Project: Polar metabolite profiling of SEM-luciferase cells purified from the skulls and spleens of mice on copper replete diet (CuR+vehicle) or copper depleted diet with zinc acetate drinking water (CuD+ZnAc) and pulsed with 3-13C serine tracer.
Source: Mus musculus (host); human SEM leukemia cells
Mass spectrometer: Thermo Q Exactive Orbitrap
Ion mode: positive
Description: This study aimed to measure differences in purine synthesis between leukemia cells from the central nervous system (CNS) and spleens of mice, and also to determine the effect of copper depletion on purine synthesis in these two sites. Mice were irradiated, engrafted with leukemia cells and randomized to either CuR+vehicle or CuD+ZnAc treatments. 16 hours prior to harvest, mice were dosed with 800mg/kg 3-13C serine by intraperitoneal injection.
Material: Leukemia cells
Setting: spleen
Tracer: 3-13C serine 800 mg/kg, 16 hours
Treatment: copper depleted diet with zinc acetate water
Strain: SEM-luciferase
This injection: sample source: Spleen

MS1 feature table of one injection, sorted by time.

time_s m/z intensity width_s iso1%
213 150.026 2.7e5 127 -
213 414.020 2.2e5 11 -
213 246.127 1.6e5 20 -
213 227.172 1.4e5 16 -
213 156.065 1.4e5 46 -
213 244.148 1.1e5 13 -
214 239.171 1.7e5 17 -
214 512.382 1.5e5 46 -
214 126.054 1.2e5 15 -
214 126.066 1.1e5 8 -
215 229.150 5.0e5 20 -
215 156.138 1.2e5 32 -
216 73.076 7.2e5 10 -
216 97.076 2.0e5 9 -
216 416.190 1.2e5 8 -
217 270.053 3.5e5 30 -
217 417.974 2.2e5 62 -
217 506.224 1.6e5 36 -
217 210.132 1.6e5 18 -
217 254.205 1.3e5 16 -
217 114.054 1.3e5 9 -
217 743.507 1.2e5 8 -
217 281.165 1.2e5 8 -
217 815.662 1.1e5 15 -
217 98.096 8.9e4 28 -
217 90.658 8.6e4 13 -
217 244.082 8.4e4 7 -
219 333.286 1.4e5 36 -
219 116.106 9.6e4 7 -
219 84.284 9.3e4 16 -
220 813.944 8.0e5 70 -
220 162.075 3.5e5 26 -
220 157.096 2.1e5 18 -
220 90.107 1.9e5 75 -
220 593.996 1.8e5 16 -
220 537.157 1.5e5 20 -
220 295.215 1.2e5 7 -
220 302.221 1.2e5 9 -
220 87.399 1.1e5 10 -
220 84.619 8.5e4 7 -
221 146.117 2.7e5 18 -
221 417.985 2.6e5 56 -
221 165.017 1.7e5 48 -
221 290.259 1.4e5 14 -
221 796.511 1.4e5 14 -
221 200.183 1.2e5 54 -
221 214.142 8.8e4 10 -
222 166.078 2.4e5 11 -
222 123.080 1.3e5 17 -
222 91.713 1.0e5 30 -
222 360.345 9.9e4 14 -
223 158.164 1.5e5 18 -
223 271.219 1.1e5 28 -
224 166.092 2.3e5 25 -
224 112.061 2.0e5 15 -
224 319.006 1.4e5 37 -
224 120.084 1.4e5 11 -
224 181.158 1.3e5 15 -
224 178.117 1.3e5 13 -
224 190.107 1.2e5 10 -
224 135.080 9.8e4 8 -
225 562.024 1.6e5 28 -
225 368.406 1.3e5 11 -
225 384.291 1.2e5 16 -
227 128.101 8.3e5 25 -
227 190.085 3.0e5 26 -
227 158.117 2.0e5 33 -
228 334.099 6.0e5 22 -
228 310.298 2.8e5 80 -
228 311.025 1.9e5 24 -
228 454.108 1.6e5 15 -
228 91.054 1.4e5 21 -
228 289.062 1.3e5 9 -
228 413.930 1.3e5 28 -
228 180.174 1.2e5 16 -
228 445.309 9.2e4 16 -
229 118.065 8.0e5 31 -
229 111.081 5.9e5 25 -
229 291.050 4.1e5 22 -
229 199.116 1.5e5 21 -
229 72.080 1.4e5 24 -
229 271.037 1.4e5 23 -
229 315.040 1.3e5 17 -
230 103.054 6.4e5 28 -
230 152.107 2.0e5 29 -
231 166.093 2.3e5 16 -
231 120.085 1.6e5 10 -
231 207.111 1.4e5 25 -
231 178.158 1.1e5 25 -
231 147.080 9.8e4 31 -
231 232.077 9.0e4 9 -
232 256.257 2.9e5 45 -
232 380.945 2.2e5 72 -
232 131.049 2.1e5 21 -
232 284.285 2.1e5 62 -
232 414.214 1.6e5 45 -
232 158.089 1.6e5 24 -
232 362.141 1.5e5 44 -
232 168.092 1.5e5 15 -
232 142.122 1.3e5 129 -
232 792.559 1.1e5 9 -
232 196.096 1.1e5 9 -
232 830.538 1.1e5 8 -
232 84.284 9.3e4 22 -
233 144.080 3.0e5 23 -
233 347.092 1.8e5 20 -
233 171.102 1.7e5 15 -
233 781.561 1.3e5 23 -
233 216.083 1.3e5 8 -
233 152.033 1.0e5 10 -
233 201.051 1.0e5 8 -
235 117.022 8.0e5 17 -
235 166.080 1.5e5 9 -
235 271.087 1.4e5 18 -
235 227.172 1.3e5 25 -
235 338.020 1.2e5 11 -
235 338.143 1.0e5 17 -
236 262.157 6.4e5 26 -
236 255.037 6.3e5 7 -
236 414.006 6.2e5 71 -
236 73.076 3.3e5 15 -
236 492.956 1.3e5 17 -
236 122.071 1.2e5 15 -
236 327.188 9.3e4 9 -
237 420.296 1.4e5 57 -
237 244.148 1.4e5 21 -
237 502.213 1.4e5 21 -
237 506.224 1.4e5 24 -
237 435.913 1.2e5 16 -
237 210.183 1.1e5 44 -
238 354.988 2.0e5 20 -
238 295.215 1.3e5 34 -
238 302.221 1.2e5 13 -
238 421.312 1.2e5 10 -
238 709.457 1.1e5 8 -
238 321.301 1.1e5 8 -
239 477.920 1.0e5 10 -
240 413.954 9.4e5 78 -
240 445.151 1.4e5 20 -
240 288.207 1.3e5 7 -
240 350.141 1.2e5 47 -
240 812.640 1.2e5 10 -
240 706.505 1.1e5 14 -
240 152.047 9.8e4 11 -
242 125.070 3.6e5 20 -
242 199.143 1.0e5 10 -
242 219.139 8.7e4 7 -
243 133.079 1.1e5 21 -
243 181.158 9.6e4 8 -
243 258.162 9.5e4 9 -
243 121.101 9.2e4 8 -
244 217.067 1.4e5 31 -
244 380.318 1.2e5 24 -
244 200.127 1.2e5 28 -
244 213.085 1.1e5 18 -
245 132.065 1.1e5 10 -
245 537.158 1.1e5 7 -
246 201.086 4.6e5 26 -
246 334.296 1.4e5 14 -
246 87.399 7.7e4 20 -
247 112.050 3.8e5 18 -
247 187.998 1.9e5 9 -
247 148.096 1.4e5 31 -
247 102.091 1.1e5 26 -
247 90.055 1.1e5 16 -
247 135.080 1.1e5 16 -
247 368.406 9.5e4 14 -
247 174.112 9.3e4 9 -
247 198.112 7.7e4 8 -
248 183.075 1.6e5 18 -
250 85.028 2.9e5 8 -
250 814.943 1.7e5 39 -
250 178.158 9.4e4 11 -
250 414.202 9.0e4 11 -
250 214.069 8.3e4 13 -
250 116.106 7.9e4 14 -
252 413.759 1.7e5 63 -
252 261.061 1.7e5 57 -
252 240.191 1.0e5 10 -
252 174.075 8.5e4 9 -
253 142.062 1.8e5 14 -
253 840.540 8.1e4 9 -
254 85.028 4.0e5 5 -
254 413.938 1.5e5 21 -
254 313.225 7.8e4 8 -
255 204.131 6.5e5 17 -
255 204.129 3.4e5 8 -
255 115.086 1.1e5 16 -
255 484.224 8.3e4 10 -
256 413.961 7.8e5 34 -
256 206.125 7.4e5 31 -
256 204.111 6.0e5 13 -
256 379.953 3.0e5 78 -
256 396.958 2.2e5 72 -
256 395.973 1.6e5 31 -
256 311.210 1.2e5 23 -
256 212.210 1.0e5 9 -
256 144.174 9.2e4 15 -
258 203.061 1.9e5 23 -
258 229.150 1.2e5 13 -
258 84.044 1.1e5 22 -
258 198.087 9.3e4 6 -
258 419.090 9.3e4 11 -
259 85.028 5.1e5 7 -
259 97.076 1.2e5 9 -
259 162.112 1.2e5 15 -
259 796.511 1.2e5 29 -
259 537.157 1.1e5 10 -
259 174.095 9.0e4 15 -
260 210.111 7.9e4 10 -
260 95.060 7.7e4 8 -
262 340.332 2.5e5 83 -
262 103.500 1.9e5 75 -
262 158.190 1.7e5 44 -
262 90.217 1.3e5 57 -
262 773.593 1.3e5 9 -
262 174.127 9.9e4 8 -
262 133.107 9.4e4 9 -
262 139.111 8.0e4 9 -
263 89.997 8.3e5 77 -
263 89.995 6.6e5 77 -
263 144.101 5.5e5 29 -
263 90.108 2.7e5 67 -
263 145.049 1.9e5 29 -
263 199.143 1.3e5 7 -
263 433.306 8.6e4 5 -
263 174.112 8.4e4 8 -
265 202.070 9.8e5 18 -
265 85.028 4.1e5 13 -
265 393.267 2.4e5 11 -
265 173.128 1.6e5 31 -
266 204.134 3.2e5 11 -
266 215.064 1.6e5 41 -
266 295.142 1.5e5 21 -
267 204.111 7.1e5 28 -
267 142.049 2.2e5 17 -
267 138.121 1.9e5 46 -
267 204.043 1.8e5 25 -
267 209.090 1.6e5 17 -
267 271.219 1.2e5 6 -
267 445.309 1.2e5 10 -
267 213.121 1.1e5 14 -
268 345.071 5.7e5 9 18
268 314.169 5.5e5 9 -
268 372.167 3.9e5 9 -
268 205.118 3.1e5 22 -
268 204.108 3.1e5 9 -
268 297.143 2.3e5 6 -
268 362.141 1.5e5 51 -
268 298.174 1.5e5 8 -
269 201.051 9.3e5 9 -
269 398.955 7.7e5 9 -
269 791.936 5.6e5 5 -
269 330.046 3.5e5 9 -
269 415.076 2.8e5 10 -
269 267.188 2.4e5 36 -
269 141.065 2.3e5 22 -
269 319.123 2.2e5 6 -
269 446.198 2.1e5 5 -
269 299.150 1.8e5 75 -
269 132.096 1.6e5 20 -
269 492.956 1.5e5 31 -
269 438.035 1.3e5 7 -
269 291.050 1.2e5 13 -
269 191.142 1.2e5 37 -
269 740.490 1.2e5 9 -
269 260.069 1.1e5 13 -
270 271.030 5.1e5 13 -
270 168.011 4.0e5 18 -
270 696.988 3.6e5 16 -
270 350.994 2.6e5 15 -
270 203.137 1.9e5 13 -
270 120.044 1.9e5 124 -
270 608.350 1.7e5 25 -
270 439.357 1.6e5 17 -
270 354.989 1.5e5 6 -
270 180.101 1.5e5 47 -
270 459.044 1.5e5 18 -
270 202.034 1.5e5 30 -
270 124.039 1.4e5 33 -
270 182.080 1.3e5 20 -
270 156.138 1.0e5 28 -
271 76.075 4.2e5 18 -
271 364.971 3.2e5 23 -
271 150.057 2.7e5 9 -
271 186.112 1.8e5 21 -
271 241.059 1.6e5 11 -
271 402.074 1.5e5 14 -
271 483.378 1.3e5 21 -
271 445.152 1.2e5 24 -
271 129.065 1.0e5 9 -
273 491.954 6.3e5 109 -
273 283.029 4.5e5 21 -
273 130.086 3.1e5 26 -
273 354.971 3.0e5 131 -
273 543.998 3.0e5 14 -
273 750.375 2.7e5 26 55
273 219.054 2.0e5 54 -
273 750.510 2.0e5 8 -
273 535.057 2.0e5 34 -
273 250.982 1.8e5 32 -
273 232.077 1.8e5 33 -
273 187.180 1.7e5 22 -
273 190.107 1.6e5 25 -
273 297.123 1.6e5 78 -
273 123.080 1.5e5 51 -
273 334.099 1.5e5 7 -
273 419.090 1.5e5 10 -
273 795.577 1.5e5 15 -
273 378.151 1.4e5 18 -
273 776.528 9.3e4 10 -
274 118.081 4.8e5 9 -
274 830.426 4.6e5 34 -
274 845.411 4.0e5 71 -
274 118.078 2.9e5 32 -
274 319.006 2.8e5 22 -
274 193.001 2.0e5 13 -
274 202.179 2.0e5 16 -
274 652.377 1.4e5 13 -
274 904.563 1.4e5 8 -
274 356.263 1.4e5 21 -
274 240.191 1.3e5 10 -
275 434.910 8.5e5 41 -
275 528.040 3.2e5 34 -
275 207.016 2.0e5 46 -
275 366.986 1.7e5 24 -
275 328.146 1.6e5 21 -
275 210.195 1.3e5 10 -
275 604.319 1.3e5 9 -
275 159.076 1.1e5 6 -
276 138.115 8.8e5 38 -
276 420.933 7.3e5 44 -
276 162.075 6.0e5 18 -
276 85.076 4.8e5 6 -
276 520.299 2.4e5 22 -
276 564.325 2.4e5 16 -
276 91.106 1.7e5 38 -
276 347.081 1.4e5 18 -
276 742.505 1.4e5 15 -
276 133.099 1.3e5 10 -
276 90.658 1.2e5 13 -
277 177.057 2.3e5 14 -
277 192.049 1.5e5 16 -
277 134.106 1.4e5 37 -
277 472.311 1.4e5 8 -
277 91.713 1.2e5 36 -
277 188.127 1.1e5 16 -
277 840.540 1.1e5 17 -
278 97.076 5.9e5 5 -
278 73.076 5.3e5 7 -
278 249.147 4.2e5 22 -
278 122.071 3.8e5 14 -
278 136.086 3.2e5 7 -
278 136.039 2.7e5 167 -
278 225.066 2.6e5 11 -
278 830.876 2.5e5 26 -
278 154.097 2.4e5 11 -
278 127.086 2.3e5 11 -
278 118.101 2.2e5 16 -
278 125.082 1.8e5 11 -
278 152.070 1.7e5 20 -
278 489.332 1.7e5 76 -
278 168.157 1.7e5 22 -
278 112.075 1.6e5 48 -
278 109.101 1.6e5 72 -
278 149.063 1.5e5 45 -
278 95.060 1.4e5 14 -
279 118.094 4.8e5 9 -
279 344.212 4.2e5 31 -
279 90.547 3.8e5 33 -
279 818.900 3.7e5 23 -
279 269.080 2.8e5 18 -
279 476.277 2.7e5 21 -
279 118.074 2.6e5 18 -
279 815.435 2.1e5 19 -
279 421.313 1.9e5 47 -
279 368.406 1.8e5 62 -
279 333.286 1.5e5 52 -
279 304.288 1.4e5 25 -
279 752.374 1.3e5 14 -
279 90.659 1.2e5 11 -
279 115.050 1.2e5 10 -
279 184.132 1.0e5 11 -
281 123.091 5.1e5 14 -
281 432.255 3.2e5 15 -
281 567.030 2.8e5 18 -
281 496.909 2.2e5 21 -
281 709.458 2.2e5 7 -
281 285.048 2.0e5 28 -
281 571.994 2.0e5 13 -
281 846.412 1.9e5 24 -
281 796.511 1.9e5 67 -
281 658.476 1.7e5 71 -
281 324.276 1.7e5 31 -
281 261.123 1.7e5 89 -
281 147.076 1.6e5 64 -
281 421.937 1.6e5 16 -
281 128.143 1.4e5 11 -
281 283.069 1.2e5 7 -
282 844.408 6.4e5 68 -
